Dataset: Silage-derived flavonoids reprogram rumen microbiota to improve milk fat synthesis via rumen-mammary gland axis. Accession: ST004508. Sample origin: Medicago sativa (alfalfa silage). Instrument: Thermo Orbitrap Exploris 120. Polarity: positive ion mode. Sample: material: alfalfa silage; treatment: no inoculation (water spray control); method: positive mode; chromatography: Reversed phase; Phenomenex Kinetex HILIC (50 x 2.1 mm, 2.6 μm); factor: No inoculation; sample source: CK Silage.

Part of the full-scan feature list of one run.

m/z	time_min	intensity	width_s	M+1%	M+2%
524.140	2.71	1.8e6	4	46	-
252.145	2.71	4.4e6	5	-	-
341.138	2.71	2.7e6	4	23	22
510.179	2.71	2.1e6	4	28	-
317.207	2.71	1.7e6	3	-	-
581.150	2.71	1.6e6	3	29	-
409.183	2.72	1.0e7	3	20	-
189.127	2.72	8.3e6	3	16	-
212.068	2.72	5.6e6	5	10	7
207.138	2.72	4.8e6	4	14	-
269.058	2.72	3.2e6	5	-	-
344.254	2.72	2.5e6	5	17	-
147.560	2.72	2.2e6	5	-	-
425.157	2.72	1.7e6	3	-	-
347.217	2.72	1.7e6	4	-	-
218.076	2.72	1.5e6	5	-	-
491.202	2.72	1.3e6	4	-	-
595.166	2.73	9.8e6	3	31	7
613.341	2.73	8.5e6	3	28	-
237.134	2.73	6.5e6	3	12	-
629.315	2.73	4.9e6	3	26	12
85.076	2.73	4.2e6	2	-	-
285.123	2.73	2.4e6	3	31	-
591.359	2.73	2.3e6	3	30	-
282.156	2.73	1.8e6	3	-	-
233.128	2.73	1.3e6	4	-	-
270.074	2.73	7.6e6	8	12	7
485.211	2.73	4.7e6	6	23	-
293.100	2.74	5.0e6	3	12	-
291.084	2.74	2.9e6	5	-	-
325.139	2.74	2.2e6	3	-	-
459.206	2.74	2.0e6	4	56	-
336.155	2.74	1.8e6	3	26	-
271.117	2.74	1.8e6	3	-	-
415.234	2.74	1.6e6	4	-	-
360.155	2.74	1.5e6	5	-	-
541.154	2.74	1.4e6	5	-	-
444.178	2.75	2.5e6	4	-	-
313.162	2.75	2.4e6	11	-	-
277.118	2.75	5.7e6	5	16	-
